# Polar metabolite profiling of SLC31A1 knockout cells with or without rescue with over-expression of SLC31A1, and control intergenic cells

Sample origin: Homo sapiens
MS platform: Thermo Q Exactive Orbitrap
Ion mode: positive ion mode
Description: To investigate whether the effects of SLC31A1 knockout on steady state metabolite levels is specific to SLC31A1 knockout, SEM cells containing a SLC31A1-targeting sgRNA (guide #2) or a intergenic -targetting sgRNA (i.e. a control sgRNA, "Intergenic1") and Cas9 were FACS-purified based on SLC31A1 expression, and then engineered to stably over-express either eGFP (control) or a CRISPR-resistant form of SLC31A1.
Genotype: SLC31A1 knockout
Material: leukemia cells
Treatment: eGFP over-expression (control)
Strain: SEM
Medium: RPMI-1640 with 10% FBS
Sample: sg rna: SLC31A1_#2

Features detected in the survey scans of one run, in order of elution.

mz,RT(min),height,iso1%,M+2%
245.113,8.60,1.2e6,-,-
142.097,8.60,1.1e6,-,-
153.066,8.60,1.0e6,-,-
181.108,8.60,1.0e6,-,-
125.107,8.60,1.0e6,-,-
165.113,8.60,9.9e5,-,-
195.088,8.60,9.7e5,-,-
236.113,8.60,9.7e5,-,-
150.102,8.60,9.7e5,-,-
149.082,8.60,9.3e5,-,-
142.061,8.60,9.3e5,-,-
130.097,8.60,9.1e5,-,-
207.124,8.60,9.0e5,-,-
165.055,8.60,8.9e5,-,-
157.097,8.60,8.8e5,-,-
202.109,8.60,8.7e5,-,-
175.098,8.60,8.5e5,-,-
250.051,8.60,8.4e5,-,-
139.086,8.60,8.3e5,-,-
216.087,8.60,8.3e5,-,-
182.092,8.60,8.1e5,-,-
140.107,8.60,7.8e5,-,-
630.049,8.60,7.7e5,-,-
101.071,8.60,7.7e5,-,-
445.978,8.60,7.7e5,-,-
128.071,8.60,7.5e5,-,-
198.087,8.60,7.5e5,-,-
203.139,8.60,7.5e5,-,-
233.113,8.60,7.5e5,-,-
247.092,8.60,7.2e5,-,-
212.105,8.60,6.8e5,-,-
145.098,8.60,6.8e5,-,-
99.055,8.60,6.8e5,-,-
129.102,8.60,6.4e5,-,-
218.103,8.60,6.4e5,-,-
294.054,8.60,6.3e5,-,-
229.118,8.60,6.2e5,-,-
186.087,8.60,6.1e5,-,-
244.118,8.60,6.1e5,-,-
261.108,8.60,5.8e5,-,-
167.081,8.60,5.6e5,-,-
230.113,8.60,5.5e5,-,-
183.076,8.60,5.4e5,-,-
144.065,8.60,5.2e5,-,-
154.061,8.60,5.1e5,-,-
222.097,8.60,4.7e5,-,-
246.108,8.60,3.9e5,-,-
168.068,8.60,3.8e5,-,-
198.098,8.60,3.7e5,-,-
241.129,8.60,3.6e5,-,-
117.102,8.60,3.5e5,-,-
173.128,8.60,3.4e5,-,-
291.119,8.60,3.4e5,-,-
273.108,8.60,3.3e5,-,-
207.047,8.60,3.2e5,-,-
142.086,8.60,3.1e5,-,-
126.055,8.60,2.9e5,-,-
260.124,8.60,2.8e5,-,-
172.097,8.60,2.7e5,-,-
238.092,8.63,1.4e6,-,-
402.068,8.63,1.4e6,-,-
191.102,8.63,1.3e6,-,-
375.199,8.63,1.2e6,-,-
314.085,8.63,8.5e5,-,-
220.081,8.63,8.3e5,-,-
401.071,8.63,7.6e5,-,-
236.076,8.63,6.8e5,-,-
263.000,8.63,6.5e5,-,-
218.066,8.63,4.9e5,-,-
244.191,8.63,4.8e5,-,-
156.029,8.63,4.7e5,-,-
317.182,8.63,4.5e5,-,-
202.071,8.63,4.0e5,-,-
128.034,8.63,3.3e5,-,-
191.066,8.63,3.2e5,-,-
360.140,8.63,3.2e5,-,-
193.133,8.63,3.1e5,-,-
266.087,8.63,3.1e5,-,-
336.326,8.63,2.9e5,-,-
366.976,8.63,2.8e5,-,-
100.039,8.63,2.7e5,-,-
154.086,8.63,2.7e5,-,-
400.244,8.63,2.5e5,-,-
72.044,8.63,2.5e5,-,-
176.055,8.63,2.5e5,-,-
211.169,8.63,2.4e5,-,-
124.040,8.63,2.2e5,-,-
276.196,8.63,2.0e5,-,-
170.165,8.63,1.9e5,-,-
170.045,8.63,1.9e5,-,-
310.201,8.63,1.7e5,-,-
338.342,8.66,1.9e6,-,-
336.022,8.66,1.6e6,-,-
324.028,8.66,9.9e5,-,-
364.017,8.66,5.5e5,-,-
109.101,8.66,3.7e5,-,-
200.055,8.66,3.5e5,-,-
146.045,8.66,3.1e5,-,-
125.090,8.66,2.7e5,-,-
102.055,8.68,1.4e6,-,-
